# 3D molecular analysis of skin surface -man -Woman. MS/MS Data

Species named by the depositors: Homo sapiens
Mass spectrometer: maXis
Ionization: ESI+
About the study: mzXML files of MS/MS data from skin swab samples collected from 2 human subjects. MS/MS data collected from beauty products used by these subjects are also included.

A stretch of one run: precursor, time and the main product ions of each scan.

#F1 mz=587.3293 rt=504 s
```text
135.0036	57
140.1450	56
184.8943	61
199.0994	44
243.9415	64
262.8606	50
288.9201	46
315.0020	64
395.2993	49
396.3088	61
404.9111	44
451.8758	46
467.3702	52
470.1863	45
483.3810	100
540.2864	45
584.8602	52
585.3990	92
```

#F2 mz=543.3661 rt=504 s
```text
133.0845	27
221.1425	30
226.9532	29
239.1462	61
241.2421	28
257.0762	27
268.2692	35
269.2576	28
323.2484	30
337.8629	28
367.2789	30
386.3504	41
438.3045	30
442.8569	34
463.3958	100
464.4036	62
474.9443	34
540.3373	34
```

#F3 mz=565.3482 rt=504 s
```text
158.9654	12
184.8916	12
226.9543	28
294.9341	12
362.9218	21
364.9223	11
387.1057	14
406.9677	11
430.9118	11
431.9252	12
465.9460	13
485.3828	100
486.3742	23
486.4174	17
487.3702	12
541.2674	13
562.3310	13
563.3804	13
```

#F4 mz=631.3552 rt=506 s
```text
133.0868	100
188.1008	79
221.0685	62
226.9458	66
275.0149	74
282.0583	77
294.9341	84
325.2764	70
329.2504	62
330.2404	74
371.3053	61
431.9169	72
511.3997	87
512.3937	75
528.3922	74
598.3847	77
629.0926	93
629.4869	79
```

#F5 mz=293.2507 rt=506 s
```text
158.9629	18
160.1327	100
161.1379	17
226.9502	15
273.2180	34
291.1091	15
291.2687	16
```

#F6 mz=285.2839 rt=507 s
```text
117.0851	14
139.1529	17
148.9309	22
159.1388	18
177.1552	18
187.1716	24
193.2002	15
215.0513	20
215.1972	11
217.1111	20
233.2098	11
240.2267	13
243.2306	21
265.2601	19
266.1975	5
283.1705	20
285.2800	100
```

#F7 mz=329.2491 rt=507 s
```text
138.1337	20
143.0290	33
173.1551	27
239.2347	19
260.0907	23
261.1121	36
264.8940	19
266.2462	8
280.9503	24
282.2726	33
285.2732	30
286.2854	100
289.1544	39
304.2817	23
326.8650	11
327.1060	25
327.3364	13
```

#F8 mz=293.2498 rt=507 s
```text
100.0730	16
102.0875	19
112.1094	17
158.9706	19
159.8122	16
160.1315	100
160.1923	6
161.1337	18
253.0851	8
261.0768	17
273.2213	14
```

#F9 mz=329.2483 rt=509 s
```text
129.0684	18
240.2791	17
249.9672	2
268.2704	15
277.1775	17
285.2740	19
286.0157	8
286.2816	12
286.7161	5
288.9136	10
289.1640	16
294.8558	8
304.2920	18
327.1384	16
327.1815	15
327.2211	15
327.3363	14
329.2449	100
```

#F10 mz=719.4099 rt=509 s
```text
123.1118	22
239.0836	92
243.1205	25
265.1010	25
270.1366	29
283.1086	36
309.1201	31
331.1776	24
371.1903	23
375.2728	22
394.3047	25
447.9135	26
467.3817	25
556.4217	40
599.4500	100
600.4483	53
689.3925	22
717.4777	28
```

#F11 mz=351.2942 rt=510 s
```text
191.1835	16
218.0406	12
260.1417	14
284.0133	13
285.0672	15
311.1328	13
312.1269	13
313.3092	8
331.3116	26
331.4094	16
349.0878	5
349.1852	100
349.2750	18
```

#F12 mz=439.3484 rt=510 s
```text
91.0420	26
258.9812	47
268.1812	52
275.9463	59
299.3588	56
304.8960	68
361.3051	30
363.3580	51
400.2520	43
433.9332	38
435.8461	41
437.2348	100
437.2929	76
437.3220	41
```

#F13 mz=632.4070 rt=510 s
```text
226.9511	18
257.0539	18
292.1319	19
301.0792	22
329.2540	18
456.8722	20
498.8976	35
512.4150	17
551.4536	20
552.4767	18
556.7785	18
560.9744	22
592.8440	20
598.3995	100
598.9070	36
599.4114	20
599.8995	25
600.4056	20
```

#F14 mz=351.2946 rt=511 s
```text
160.1291	14
177.1284	11
199.1976	9
213.0510	14
216.9254	25
263.1736	12
282.9981	12
295.2827	8
299.9580	13
308.8451	11
313.2957	19
331.3035	21
348.3260	8
349.1212	8
349.1472	20
349.1831	100
349.2747	12
349.7423	8
```

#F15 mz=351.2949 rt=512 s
```text
142.1234	43
292.0976	45
303.2060	34
313.2885	33
331.3013	34
346.8345	16
347.9026	15
348.0028	20
349.1869	100
349.2726	27
```

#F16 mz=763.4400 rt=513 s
```text
239.0987	70
265.1170	52
311.1360	52
367.0880	51
396.3521	51
420.8847	53
424.8947	51
436.3277	50
516.9874	58
643.4745	87
644.4857	100
659.4799	48
668.8120	49
691.4622	50
698.2703	55
734.3418	50
760.4297	70
761.2090	50
```

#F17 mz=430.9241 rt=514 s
```text
158.9589	24
176.0230	21
205.1129	24
213.1059	29
226.9499	100
227.9518	21
278.8921	25
294.9386	31
312.2986	23
317.0992	34
320.8673	48
357.1862	24
362.8682	21
362.9291	93
366.7328	24
386.8477	20
428.3878	22
429.3109	37
```

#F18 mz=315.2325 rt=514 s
```text
163.1519	19
185.8883	20
245.0643	12
247.0118	22
255.1175	25
268.2622	29
277.2464	19
312.0736	13
313.1572	18
313.2115	21
313.3151	20
313.3615	52
315.2293	100
```

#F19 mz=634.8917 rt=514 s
```text
90.9716	35
158.9620	40
226.9498	64
243.9690	44
265.9663	55
270.9904	38
362.9265	49
363.9341	44
364.1998	34
375.1873	33
430.9216	100
488.4374	44
569.3175	56
598.8852	35
632.4348	35
632.4698	36
632.8452	34
633.1582	43
```

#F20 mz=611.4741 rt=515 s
```text
242.9290	47
285.0164	36
369.1837	34
456.8417	41
472.9229	44
474.9387	36
475.9545	33
476.9621	34
493.3088	35
510.3488	33
545.3107	43
576.3870	33
577.8810	57
598.3691	52
607.9962	40
609.3403	100
609.3854	47
611.4685	64
```

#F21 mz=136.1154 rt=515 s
```text
105.0600	21
106.0723	25
107.0735	28
115.9635	24
117.0481	34
117.9627	6
120.0834	28
121.0862	81
122.0855	24
134.0763	100
```

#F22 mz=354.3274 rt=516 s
```text
184.8886	45
216.9251	67
218.1783	75
218.9137	65
219.1876	49
229.0349	69
286.9916	55
288.9162	65
294.8961	49
312.3197	53
313.2946	35
314.1968	49
315.0969	39
326.8640	23
331.3000	78
332.3018	65
352.2021	51
352.2881	100
```

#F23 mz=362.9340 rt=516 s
```text
226.7430	15
226.9549	100
227.9641	24
268.2678	23
276.1376	17
283.2622	7
291.8934	14
304.2322	25
343.3191	14
361.0927	17
361.1469	38
361.2704	19
361.3802	11
```

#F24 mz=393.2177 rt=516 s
```text
279.1580	44
325.1682	49
340.1851	70
351.2826	100
352.2880	56
353.2971	12
354.2964	21
355.1584	51
355.2859	46
362.1976	71
391.1085	74
391.1715	54
391.1990	49
```

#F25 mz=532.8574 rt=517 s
```text
261.1178	24
330.2435	30
330.3014	26
351.2874	27
394.3301	27
396.9343	27
399.1653	23
453.8017	29
464.2375	32
486.8470	27
496.2964	27
529.3697	32
530.3849	43
531.2126	38
531.2585	37
531.2932	33
531.3535	25
532.8625	100
```

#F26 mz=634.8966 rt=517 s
```text
184.8913	34
226.9509	100
226.9768	40
265.9663	51
278.2147	38
309.9962	33
430.9153	86
466.2632	50
498.9035	54
499.2752	38
555.8483	34
566.8941	34
589.7561	33
598.3879	46
598.8777	34
631.3344	34
632.3647	74
632.8281	42
```

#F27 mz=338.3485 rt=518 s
```text
111.1150	12
128.1025	16
142.1187	15
155.1426	13
177.1628	13
195.1768	14
198.1817	23
207.2101	13
226.2164	32
240.2318	13
254.2446	26
265.2617	12
268.2602	15
282.2812	21
303.3044	60
304.3078	28
321.3176	100
322.3181	24
```

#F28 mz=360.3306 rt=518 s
```text
129.0885	10
130.9972	21
158.9634	100
226.9527	83
267.2644	28
267.2922	39
341.3057	26
351.7022	28
354.7388	17
```

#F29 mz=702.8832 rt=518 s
```text
158.9728	33
226.9515	100
227.9613	35
270.9862	34
361.3412	32
362.3304	41
367.2901	30
430.9202	32
430.9299	43
566.8876	54
568.9003	33
570.1444	32
649.6646	33
661.0747	32
667.3669	34
680.3365	42
700.4805	35
700.9651	40
```

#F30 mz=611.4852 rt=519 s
```text
135.0035	58
213.1148	44
226.9495	57
284.2713	42
339.0487	52
381.3136	41
385.8849	49
397.2439	59
411.2092	50
411.2496	46
474.4931	46
474.9419	100
478.8242	47
528.3461	43
530.3971	43
608.5610	41
609.3333	61
609.3924	97
```

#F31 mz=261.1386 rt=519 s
```text
116.9643	23
138.0983	72
141.9812	48
160.0006	53
207.1185	42
218.8845	39
259.0699	89
259.1118	100
```

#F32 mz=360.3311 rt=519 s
```text
90.9774	23
158.9615	24
226.9508	100
341.2984	20
349.7311	22
357.9504	12
358.2780	18
```

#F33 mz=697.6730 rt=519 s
```text
164.9131	9
219.9220	9
225.8752	7
226.9549	8
252.8789	8
339.3603	9
360.3252	100
361.3289	36
362.3226	9
377.1444	7
436.8725	8
491.9844	9
517.3541	7
615.3194	9
676.8432	7
695.0775	9
695.4342	8
695.4916	7
```

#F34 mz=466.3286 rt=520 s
```text
129.9900	100
265.1689	21
265.9634	42
268.2593	36
283.9226	35
297.9419	55
310.3154	53
329.2322	35
395.8849	53
401.0922	8
429.2948	28
460.0930	12
463.2966	99
463.7748	54
464.1908	45
464.2460	43
464.2912	46
```

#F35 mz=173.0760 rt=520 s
```text
130.9468	12
156.0983	8
156.1157	8
158.0960	15
160.1165	16
164.9515	4
171.0820	13
173.0769	100
```

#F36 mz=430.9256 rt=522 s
```text
158.9656	17
159.9678	18
226.9509	100
228.9523	34
294.9355	22
320.8663	35
323.6596	15
354.2029	19
362.6950	16
362.9215	16
363.1148	11
391.2150	22
410.4347	12
428.3303	13
429.1667	17
429.1951	15
429.2459	14
429.3284	36
```

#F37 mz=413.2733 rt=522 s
```text
134.9988	50
175.9518	41
186.9561	54
240.8649	58
252.1168	44
255.2543	41
279.1149	53
296.8951	45
301.0892	67
301.1408	77
303.1539	60
348.9461	45
364.8915	37
371.1592	47
393.7773	69
411.1001	77
411.2252	70
411.3098	100
```

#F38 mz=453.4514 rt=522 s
```text
134.9942	25
151.1216	37
226.9559	37
240.2338	100
241.2380	71
252.8693	24
253.2644	77
254.2527	53
271.2737	92
272.2766	35
322.0258	32
328.9757	24
333.1210	35
336.9342	25
364.4128	28
413.2712	55
435.3888	30
451.2791	32
```

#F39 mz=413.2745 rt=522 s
```text
170.1177	52
279.0418	44
296.9054	12
301.1484	45
323.2231	35
330.9709	31
345.1578	30
352.3704	47
371.1708	35
411.3145	100
```

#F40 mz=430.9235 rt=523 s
```text
156.9895	23
158.9627	22
226.9523	52
250.8168	21
294.9494	29
312.3079	23
320.8734	21
325.3192	21
329.6979	28
361.1081	23
362.0577	26
362.1941	31
362.6827	26
362.9265	100
388.7748	24
429.2333	47
429.2689	23
429.3184	78
```

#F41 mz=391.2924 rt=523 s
```text
149.0211	100
154.9691	16
167.0324	21
243.8262	4
261.1436	15
322.0436	17
345.1430	10
352.2957	19
370.8373	23
375.1606	13
386.1780	12
389.1052	27
389.1711	8
389.1986	15
389.2418	12
389.3753	17
391.2937	15
```

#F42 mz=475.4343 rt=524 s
```text
132.9834	66
227.8890	54
252.8850	55
257.1077	50
270.9822	100
312.8334	50
329.1596	54
331.7857	55
336.9450	57
339.1547	53
358.9558	51
406.2248	53
417.3120	55
438.7747	55
441.2498	64
441.2791	64
472.3237	53
473.3448	62
```

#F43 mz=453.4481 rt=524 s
```text
95.0804	17
240.2308	51
243.1027	14
253.2668	15
254.2442	52
271.2697	31
272.2891	15
300.3092	15
315.2523	17
316.9079	17
317.0744	14
386.9250	17
410.3096	20
413.1398	12
413.2698	60
414.2648	13
422.2980	19
453.4422	100
```

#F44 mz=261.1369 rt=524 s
```text
194.9377	24
205.0645	100
207.1355	63
208.1362	76
259.0865	81
259.1537	76
```

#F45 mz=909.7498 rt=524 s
```text
135.0029	35
226.9541	51
270.9756	35
362.9338	38
373.2397	38
421.8892	48
430.9094	38
509.4167	70
510.4270	38
539.3866	100
569.3555	38
597.4326	44
655.4603	47
656.4663	64
741.9258	37
907.2208	35
907.6644	35
908.1740	51
```

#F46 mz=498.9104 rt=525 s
```text
192.9342	19
226.9496	100
227.9604	24
307.9745	16
335.3142	24
362.9243	57
388.8491	16
430.9189	40
451.3676	19
456.8586	21
463.2770	21
474.2239	25
476.3322	16
496.2597	16
496.4692	20
496.8239	25
497.2453	16
497.3119	17
```

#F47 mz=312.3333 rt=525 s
```text
142.9389	100
158.9601	58
241.2911	85
270.2768	85
310.1223	81
```

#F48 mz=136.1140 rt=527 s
```text
106.0614	11
107.0684	5
118.0428	9
118.0622	5
120.0797	10
121.0874	45
121.1086	12
122.0859	11
123.0808	8
123.9610	6
134.0791	10
134.0937	25
136.1115	100
```

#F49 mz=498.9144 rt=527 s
```text
90.9697	30
163.1444	30
226.9537	100
227.9553	27
229.0802	37
294.9358	31
294.9554	25
296.8746	32
359.1408	20
362.9259	75
420.3786	25
430.9040	23
460.8101	21
464.2764	25
496.3212	26
497.2607	29
497.3211	27
497.3967	30
```

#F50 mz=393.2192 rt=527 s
```text
149.0253	88
158.9678	77
167.0305	100
226.9500	63
313.1645	77
329.2320	63
362.6942	83
391.2072	37
391.6953	50
```

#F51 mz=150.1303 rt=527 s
```text
100.9925	26
105.9512	47
106.0619	95
120.0772	50
121.0858	41
123.9676	37
132.0740	48
133.9582	45
134.0964	45
134.9619	35
135.1098	44
136.0946	38
148.1083	100
150.1269	74
```

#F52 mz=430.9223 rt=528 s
```text
158.9628	14
226.9540	100
227.9494	16
265.9601	23
275.1006	17
275.9065	15
294.9366	16
325.4055	16
360.9268	16
362.9341	32
364.8879	16
393.2999	9
402.1409	13
428.3141	30
428.3718	11
429.1711	12
429.2701	19
429.3185	15
```

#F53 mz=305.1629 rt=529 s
```text
235.9402	16
237.1092	52
238.8989	57
256.8943	20
268.1257	55
289.1263	33
303.1091	100
303.1403	57
```

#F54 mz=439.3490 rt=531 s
```text
220.8405	22
243.9381	24
281.2632	18
306.8967	15
324.8850	21
346.7974	24
372.9055	19
375.0950	23
375.1413	28
418.4023	6
436.7599	15
437.2352	100
437.4380	13
```

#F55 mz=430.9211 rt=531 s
```text
133.0844	16
158.9626	18
164.9795	9
195.0600	9
210.9157	14
226.8061	6
226.9502	100
228.9567	9
294.9367	9
325.1613	9
329.6798	14
362.9315	13
365.2793	14
366.2839	12
394.2394	13
429.2533	18
429.3201	18
429.4141	11
```

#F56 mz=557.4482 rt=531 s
```text
132.9995	12
197.9805	14
226.9509	16
286.9581	18
315.1783	15
352.9010	25
389.1162	17
391.1717	15
423.9026	18
425.2022	12
536.9978	16
554.3671	18
554.4327	16
554.8732	15
555.3068	14
555.3467	14
555.4874	14
557.4401	100
```

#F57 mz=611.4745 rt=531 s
```text
132.9857	12
135.0011	12
221.0801	12
270.9802	15
283.2623	12
330.2401	13
336.9451	13
362.9253	16
404.9226	13
473.9513	13
475.9417	12
510.4255	14
544.9301	12
576.3582	17
577.3888	18
609.2237	12
609.5282	13
611.4704	100
```

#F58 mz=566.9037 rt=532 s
```text
158.9622	55
226.9541	63
242.0182	17
293.9948	18
294.9475	15
295.2278	21
296.0078	19
299.3550	19
362.9268	100
430.9115	40
432.8722	16
441.2960	17
504.8842	15
510.7357	20
532.3509	20
541.3409	19
564.6084	18
565.3226	16
```

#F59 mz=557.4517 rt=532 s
```text
156.9795	75
175.1319	100
219.1789	63
257.0568	80
267.2693	61
294.9407	83
336.9232	90
354.0495	75
374.9178	69
381.1076	91
420.8969	76
422.8872	75
498.4356	66
511.2755	97
532.2775	86
554.3679	88
554.8874	86
555.3093	76
```

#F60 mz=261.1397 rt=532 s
```text
187.0677	72
208.1449	66
221.1600	61
259.0776	100
259.2884	52
```
